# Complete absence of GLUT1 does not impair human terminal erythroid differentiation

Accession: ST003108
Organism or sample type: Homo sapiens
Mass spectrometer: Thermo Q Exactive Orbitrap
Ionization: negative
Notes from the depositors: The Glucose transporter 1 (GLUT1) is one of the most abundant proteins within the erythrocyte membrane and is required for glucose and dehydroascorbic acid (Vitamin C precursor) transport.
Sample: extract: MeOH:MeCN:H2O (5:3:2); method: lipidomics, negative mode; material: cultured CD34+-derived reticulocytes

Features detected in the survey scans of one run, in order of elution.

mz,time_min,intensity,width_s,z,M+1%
251.1652,1.85,1.7e4,8,-,-
159.0653,1.85,1.4e4,34,-,-
195.0770,1.85,1.3e4,7,-,-
244.1554,1.85,1.1e4,11,-,-
567.2606,1.86,1.7e4,2,-,-
242.0053,1.86,1.3e4,17,-,-
223.1085,1.86,1.3e4,8,-,-
137.0345,1.86,1.1e4,5,-,-
197.0814,1.86,1.1e4,4,-,-
377.2336,1.87,1.7e5,2,-,-
315.1968,1.87,5.9e4,2,-,-
430.8707,1.87,1.6e4,3,-,-
497.2913,1.87,3.8e4,2,-,-
495.2156,1.87,2.2e4,5,-,-
922.5666,1.87,1.8e4,3,-,-
199.9013,1.87,1.2e4,6,-,-
1118.2100,1.87,8.4e3,4,-,-
350.2103,1.88,1.4e5,11,-,-
257.1550,1.88,1.3e5,3,1,21
321.1742,1.88,5.2e4,3,-,-
379.1563,1.88,5.0e4,3,-,-
382.1308,1.88,4.9e4,3,-,-
317.2123,1.88,4.1e4,3,-,-
183.0108,1.88,3.2e4,2,-,-
179.7463,1.88,2.8e4,3,-,-
355.2493,1.88,1.4e4,6,-,-
393.9629,1.88,1.4e4,21,-,-
382.3076,1.88,1.4e4,5,-,-
479.2764,1.88,1.3e4,5,-,-
283.0286,1.89,2.1e4,44,-,-
217.0866,1.89,1.4e4,2,-,-
428.8738,1.89,1.4e4,3,-,-
877.1383,1.89,1.3e4,6,-,-
191.0820,1.89,1.1e4,12,-,-
894.1578,1.89,1.1e4,3,-,-
261.1862,1.89,3.1e4,2,-,-
445.2598,1.89,1.6e4,2,-,-
585.2868,1.89,1.5e4,3,-,-
409.2600,1.89,1.5e4,2,-,-
185.9105,1.89,1.1e4,7,-,-
198.0766,1.89,1.1e4,13,-,-
255.1603,1.89,1.1e4,8,-,-
269.1762,1.89,9.3e3,5,-,-
564.1303,1.90,1.9e4,2,-,-
1158.1709,1.90,1.2e4,5,-,-
291.1968,1.91,1.7e5,2,1,20
501.1345,1.91,3.0e4,3,-,-
271.9406,1.91,2.3e4,54,-,-
157.0496,1.91,1.2e4,11,-,-
208.0974,1.91,1.0e4,8,-,-
143.0815,1.91,8.8e3,2,-,-
467.3017,1.91,5.7e4,2,1,24
235.1702,1.91,2.9e4,2,-,-
507.3484,1.91,2.7e4,2,-,-
131.0603,1.91,1.1e4,4,-,-
134.0348,1.91,1.0e4,6,-,-
231.9434,1.91,1.0e4,5,-,-
199.1083,1.91,9.1e3,2,-,-
267.2332,1.91,8.4e3,4,-,-
305.1761,1.92,1.1e5,2,-,-
168.0017,1.92,2.7e4,66,-,-
174.9332,1.92,1.1e4,10,-,-
253.1444,1.92,1.0e4,5,-,-
363.2543,1.92,9.7e3,4,-,-
481.3654,1.93,4.1e4,2,-,-
481.3171,1.93,2.0e4,2,-,-
835.4291,1.93,1.5e4,2,-,-
314.0780,1.94,1.5e5,2,-,-
315.0754,1.94,9.6e4,2,-,-
298.0462,1.94,7.0e4,2,-,-
299.0440,1.94,5.5e4,3,-,-
429.3011,1.94,3.9e4,2,-,-
281.2124,1.94,2.7e4,18,-,-
305.2119,1.94,2.3e4,4,-,-
175.9616,1.94,1.0e4,4,-,-
284.2313,1.94,1.0e4,4,-,-
319.2280,1.95,8.7e4,3,1,21
754.4522,1.95,3.1e4,5,1,42
251.2017,1.95,1.8e4,2,-,-
437.2910,1.95,1.8e4,2,-,-
237.9501,1.95,1.4e4,17,-,-
322.1775,1.95,1.1e4,2,-,-
182.0928,1.95,1.0e4,7,-,-
323.1688,1.95,9.0e4,7,1,21
526.6733,1.95,2.5e4,5,2,48
413.2910,1.95,1.3e4,7,-,-
293.2125,1.96,1.4e5,3,1,17
285.2438,1.96,4.6e4,5,-,-
387.0610,1.96,3.6e4,2,-,-
321.2436,1.96,1.3e4,3,-,-
451.2704,1.97,8.8e4,3,-,-
201.1490,1.97,1.2e4,12,-,-
497.2914,1.98,1.6e5,3,-,-
509.2968,1.98,9.9e4,2,-,-
291.1605,1.98,9.7e4,2,-,-
913.4262,1.98,4.4e4,3,-,-
217.1084,1.98,1.1e4,3,-,-
279.1638,1.99,1.3e5,3,1,17
519.2965,1.99,1.1e5,4,1,31
270.2157,1.99,8.4e4,18,-,-
531.2731,1.99,8.3e4,2,-,-
257.2123,1.99,4.7e4,7,-,-
225.9263,1.99,2.4e4,48,-,-
594.3430,1.99,1.9e4,3,-,-
211.1699,2.00,7.5e4,10,-,-
506.3488,2.00,6.8e4,2,1,41
492.2198,2.00,5.7e4,3,2,49
543.2162,2.00,2.2e4,4,-,-
230.9770,2.00,2.1e4,46,-,-
321.2200,2.00,1.8e4,2,-,-
883.4182,2.00,1.6e4,2,-,-
817.1579,2.00,1.3e4,9,-,-
701.3336,2.01,1.2e5,2,1,42
413.2099,2.01,5.7e4,2,-,-
477.2138,2.01,4.4e4,4,-,-
352.2261,2.01,3.3e4,7,-,-
219.9771,2.01,2.4e4,67,-,-
141.0909,2.01,2.3e4,65,-,-
186.1128,2.01,2.2e4,62,-,-
167.0898,2.01,1.3e4,14,-,-
152.0819,2.01,1.2e4,9,-,-
229.1085,2.01,1.1e4,17,-,-
393.1719,2.02,1.4e5,3,1,24
396.1461,2.02,1.4e5,3,1,20
162.0606,2.02,9.9e4,3,-,-
183.0112,2.02,8.4e4,3,-,-
311.7420,2.02,6.0e4,2,-,-
228.9789,2.02,4.1e4,53,-,-
610.3388,2.02,3.3e4,2,-,-
488.1289,2.02,3.3e4,2,-,-
202.0288,2.02,3.2e4,3,-,-
411.0942,2.02,3.1e4,2,-,-
568.2678,2.02,2.8e4,3,-,-
688.4016,2.02,2.7e4,2,-,-
412.1199,2.02,2.1e4,2,-,-
469.1576,2.02,2.1e4,2,-,-
243.1601,2.02,2.0e4,54,-,-
241.1444,2.02,1.8e4,44,-,-
1158.1687,2.02,1.6e4,10,-,-
162.0661,2.02,1.4e4,3,-,-
191.0820,2.02,1.3e4,3,-,-
493.1648,2.02,1.3e4,3,-,-
199.9013,2.02,1.1e4,4,-,-
595.1212,2.02,1.1e4,7,-,-
223.1699,2.02,4.6e4,3,-,-
617.3577,2.02,3.3e4,2,-,-
409.1454,2.02,2.9e4,3,-,-
238.9125,2.02,2.4e4,35,-,-
210.9494,2.02,2.2e4,23,-,-
249.8919,2.02,2.1e4,26,-,-
939.4403,2.02,1.9e4,2,-,-
202.1079,2.02,1.6e4,32,-,-
288.1818,2.02,1.6e4,34,-,-
243.1240,2.02,1.5e4,23,-,-
439.2214,2.02,1.4e4,4,-,-
257.1396,2.02,1.4e4,21,-,-
485.2792,2.03,1.5e5,2,1,24
498.3552,2.03,1.2e5,2,1,38
674.1840,2.03,9.3e4,21,-,-
529.3052,2.03,8.6e4,2,1,32
435.3591,2.03,7.5e4,2,-,-
573.3313,2.03,4.8e4,2,-,-
458.2279,2.03,4.6e4,6,-,-
513.2331,2.03,3.8e4,3,-,-
445.2955,2.03,2.3e4,3,-,-
595.3433,2.03,1.5e4,3,-,-
533.3695,2.03,1.4e4,2,-,-
256.1999,2.03,1.3e4,2,-,-
145.0971,2.03,1.1e4,4,-,-
325.0785,2.04,7.9e4,3,1,24
420.2427,2.04,4.1e4,3,-,-
512.2356,2.04,2.0e4,3,-,-
253.1807,2.04,1.9e4,4,-,-
364.2261,2.04,8.2e4,9,-,-
436.3433,2.04,4.4e4,2,-,-
347.2228,2.04,3.3e4,2,-,-
489.3435,2.04,3.1e4,3,-,-
953.4574,2.04,2.4e4,2,-,-
481.2580,2.04,2.0e4,5,-,-
514.6730,2.04,1.7e4,5,-,-
157.0497,2.04,1.1e4,5,-,-
180.9227,2.05,5.3e4,65,-,-
544.3047,2.05,5.0e4,4,1,34
182.9206,2.05,2.8e4,92,-,-
373.0453,2.05,2.4e4,3,-,-
505.2277,2.05,2.0e4,3,-,-
648.1678,2.05,1.8e4,9,-,-
461.2034,2.05,1.7e4,7,-,-
407.2656,2.06,3.1e4,3,-,-
457.1906,2.06,2.8e4,2,-,-
392.1480,2.06,2.7e4,2,-,-
408.1427,2.06,2.3e4,2,-,-
237.9501,2.06,1.1e4,3,-,-
429.3335,2.07,1.5e5,2,1,28
429.3012,2.07,4.3e4,2,-,-
547.3069,2.07,4.1e4,2,-,-
691.2178,2.07,3.7e4,17,-,-
675.1869,2.07,3.6e4,19,-,-
299.2229,2.07,3.6e4,7,-,-
445.3171,2.07,2.2e4,2,-,-
459.3268,2.07,1.9e4,2,-,-
196.0974,2.07,1.1e4,3,-,-
495.3685,2.08,6.4e4,2,1,31
595.2898,2.08,3.2e4,2,-,-
754.4519,2.08,1.3e4,2,-,-
210.1131,2.08,1.2e4,4,-,-
421.2268,2.08,1.4e5,2,1,22
306.0768,2.08,5.6e4,3,-,-
321.2437,2.08,3.9e4,13,-,-
352.1156,2.08,3.1e4,3,-,-
375.2911,2.08,2.8e4,2,-,-
368.1114,2.08,2.5e4,2,-,-
237.1131,2.08,1.4e4,4,-,-
136.0392,2.08,1.1e4,4,-,-
690.2148,2.09,8.1e4,16,-,-
337.1846,2.09,7.5e4,5,1,19
323.1899,2.09,5.0e4,2,-,-
235.1701,2.09,4.1e4,3,-,-
389.1823,2.10,1.6e5,2,1,21
555.2731,2.10,1.6e5,4,1,32
611.0372,2.10,8.4e4,2,-,-
281.1736,2.10,8.3e4,2,-,-
761.3913,2.10,7.3e4,2,1,62
220.1464,2.10,6.9e4,2,-,-
333.1560,2.10,6.4e4,2,-,-
585.3440,2.10,3.2e4,2,-,-
219.1386,2.10,3.0e4,2,-,-
602.3324,2.10,2.2e4,2,-,-
465.3221,2.10,1.7e4,2,-,-
257.1505,2.10,1.6e4,17,-,-
201.9055,2.10,1.3e4,5,-,-
248.1735,2.10,1.2e4,2,-,-
198.0766,2.10,1.2e4,3,-,-
211.9289,2.10,9.6e3,3,-,-
567.2969,2.11,1.2e5,2,1,33
498.2630,2.11,5.7e4,4,1,28
271.1706,2.11,5.6e4,2,-,-
526.3150,2.11,5.1e4,2,-,-
263.1654,2.11,4.9e4,4,-,-
632.1730,2.11,2.5e4,14,-,-
392.1577,2.11,2.4e4,2,-,-
812.4923,2.11,2.1e4,2,-,-
284.2313,2.11,1.9e4,9,-,-
403.2859,2.11,1.5e4,5,-,-
206.0931,2.11,1.3e4,5,-,-
242.0054,2.11,1.1e4,5,-,-
540.2947,2.12,4.3e4,2,-,-
694.3585,2.12,3.8e4,2,-,-
570.3222,2.12,3.6e4,4,1,50
367.2856,2.12,1.6e4,9,-,-
249.1495,2.12,1.6e4,5,-,-
153.0910,2.12,1.5e4,13,-,-
253.2172,2.12,1.2e5,5,1,25
546.2840,2.12,2.7e4,5,-,-
312.0853,2.12,2.6e4,3,-,-
217.1083,2.12,1.3e4,7,-,-
179.0553,2.12,1.2e4,3,-,-
132.0555,2.12,1.2e4,7,-,-
203.9994,2.12,1.1e4,8,-,-
341.2697,2.13,3.5e4,4,-,-
380.2580,2.13,2.8e4,13,-,-
158.0893,2.13,1.1e4,3,-,-
209.9485,2.14,1.7e5,29,-,-
171.8844,2.14,1.3e5,16,-,-
183.0111,2.14,6.3e4,3,-,-
173.8815,2.14,5.1e4,8,-,-
146.8623,2.14,4.1e4,8,-,-
325.7948,2.14,4.0e4,2,-,-
367.2159,2.14,3.9e4,2,-,-
904.5564,2.14,3.7e4,6,1,70
423.1620,2.14,3.0e4,2,-,-
218.8759,2.14,2.8e4,23,-,-
158.0813,2.14,2.5e4,62,-,-
170.8324,2.14,2.2e4,46,-,-
195.8547,2.14,2.2e4,39,-,-
173.0810,2.14,2.0e4,61,-,-
426.1358,2.14,1.9e4,2,-,-
383.2804,2.14,1.6e4,10,-,-
690.1790,2.14,1.5e4,9,-,-
199.8497,2.14,1.4e4,18,-,-
187.0091,2.14,1.3e4,11,-,-
141.0542,2.14,1.3e4,10,-,-
167.0704,2.14,1.3e4,9,-,-
410.1619,2.15,1.6e5,3,1,22
407.1873,2.15,1.5e5,3,1,24
147.7889,2.15,1.1e5,3,-,-
283.2280,2.15,9.2e4,13,-,-
247.8923,2.15,7.9e4,22,-,-
339.1393,2.15,7.2e4,3,2,32
219.8749,2.15,6.2e4,33,-,-
144.8652,2.15,5.4e4,15,-,-
424.2474,2.15,3.2e4,2,-,-
425.1099,2.15,3.1e4,2,-,-
502.1449,2.15,3.1e4,2,-,-
197.9059,2.15,2.9e4,24,-,-
467.1956,2.15,2.5e4,2,-,-
197.8515,2.15,2.5e4,58,-,-
679.2866,2.15,2.4e4,3,-,-
433.2355,2.15,2.3e4,2,-,-
211.9461,2.15,2.2e4,41,-,-
146.8731,2.15,2.0e4,2,-,-
908.5861,2.15,1.9e4,7,-,-
152.9103,2.15,1.8e4,24,-,-
1159.1679,2.15,1.6e4,26,-,-
416.3746,2.15,1.5e4,3,-,-
168.8353,2.15,1.5e4,21,-,-
227.9896,2.15,1.4e4,7,-,-
174.9538,2.15,1.4e4,4,-,-
589.3386,2.15,1.4e4,3,-,-
239.1400,2.15,1.3e4,5,-,-
206.9740,2.15,1.0e4,6,-,-
250.1448,2.16,1.7e5,3,-,-
455.3380,2.16,7.0e4,3,-,-
300.2626,2.16,5.6e4,11,-,-
333.2438,2.16,4.3e4,2,-,-
388.1581,2.16,3.8e4,4,-,-
202.0288,2.16,2.2e4,19,-,-
155.1067,2.16,2.0e4,54,-,-
402.2416,2.16,1.9e4,6,-,-
135.0552,2.16,1.7e4,41,-,-
145.0495,2.16,1.7e4,3,-,-
893.1570,2.16,1.6e4,10,-,-
305.2157,2.16,1.5e5,3,1,21
608.3572,2.16,1.1e5,2,1,41
339.1817,2.16,7.3e4,3,1,31
221.0664,2.16,1.3e4,9,-,-
352.1235,2.16,1.3e4,9,-,-
231.1430,2.16,1.2e4,3,-,-
299.1500,2.16,1.2e4,5,-,-
815.1793,2.16,1.1e4,3,-,-
249.1859,2.17,6.0e4,3,-,-
557.3505,2.17,5.5e4,2,-,-
940.5756,2.17,4.1e4,2,1,63
552.2949,2.17,2.9e4,2,-,-
620.3438,2.17,2.6e4,3,-,-
346.1451,2.17,2.4e4,2,-,-
678.3497,2.17,2.3e4,2,-,-
408.2520,2.17,2.1e4,3,-,-
241.1080,2.17,1.8e4,43,-,-
376.3070,2.17,1.7e4,2,-,-
267.0656,2.17,1.4e4,4,-,-
352.2259,2.17,1.3e4,2,-,-
664.0657,2.18,1.8e5,5,1,34
571.2894,2.18,1.4e5,2,1,38
431.3165,2.18,1.2e5,2,-,-
803.0720,2.18,8.1e4,6,1,54
593.0267,2.18,4.1e4,2,-,-
496.2679,2.18,3.3e4,2,-,-
809.3909,2.18,2.9e4,3,-,-
277.1446,2.18,1.4e4,7,-,-
163.0603,2.18,1.3e4,2,-,-
1116.2134,2.18,1.1e4,4,-,-
390.2416,2.19,7.3e4,7,1,19
495.2733,2.19,2.8e4,2,-,-
510.3202,2.19,2.2e4,3,-,-
340.0957,2.19,2.2e4,2,-,-
523.3509,2.19,1.3e4,2,-,-
222.9518,2.19,1.2e4,10,-,-
224.0316,2.19,1.2e4,4,-,-
566.3103,2.19,1.4e5,2,-,-
403.1952,2.19,5.1e4,5,-,-
591.2256,2.19,3.6e4,3,-,-
476.2192,2.19,2.8e4,6,-,-
242.0053,2.19,1.3e4,10,-,-
209.0928,2.19,1.3e4,4,-,-
211.0972,2.19,1.2e4,7,-,-
179.0554,2.19,1.2e4,4,-,-
140.0817,2.19,1.1e4,4,-,-
460.2449,2.20,1.1e5,7,1,26
482.3487,2.20,9.3e4,2,-,-
303.2331,2.20,8.7e4,3,-,-
615.2965,2.20,7.9e4,3,1,38
613.0327,2.20,7.5e4,3,-,-
220.1464,2.20,5.4e4,4,-,-
669.4013,2.20,4.4e4,2,-,-
265.1809,2.20,3.6e4,2,-,-
624.3153,2.20,3.5e4,2,-,-
495.1807,2.20,3.4e4,7,-,-
441.2373,2.20,3.3e4,7,-,-
312.2546,2.20,2.7e4,2,-,-
267.1967,2.20,1.5e4,6,-,-
288.1819,2.20,1.4e4,3,-,-
221.1542,2.21,7.0e4,3,-,-
552.3308,2.21,5.0e4,7,1,31
941.4570,2.21,4.9e4,3,1,63
463.2196,2.21,4.6e4,6,-,-
585.3440,2.21,3.0e4,3,-,-
515.6809,2.21,2.7e4,6,-,-
757.4911,2.21,2.6e4,5,-,-
494.1825,2.21,2.5e4,6,-,-
470.2244,2.21,2.3e4,2,-,-
536.2310,2.21,1.6e4,6,-,-
713.3524,2.22,5.2e4,2,-,-
1177.1783,2.22,1.7e4,3,-,-
248.1403,2.22,1.3e4,9,-,-
132.0555,2.22,1.2e4,3,-,-
597.3049,2.23,1.4e5,4,1,31
483.2732,2.23,6.9e4,2,1,28
522.2835,2.23,6.5e4,4,-,-
373.0454,2.23,5.4e4,4,-,-
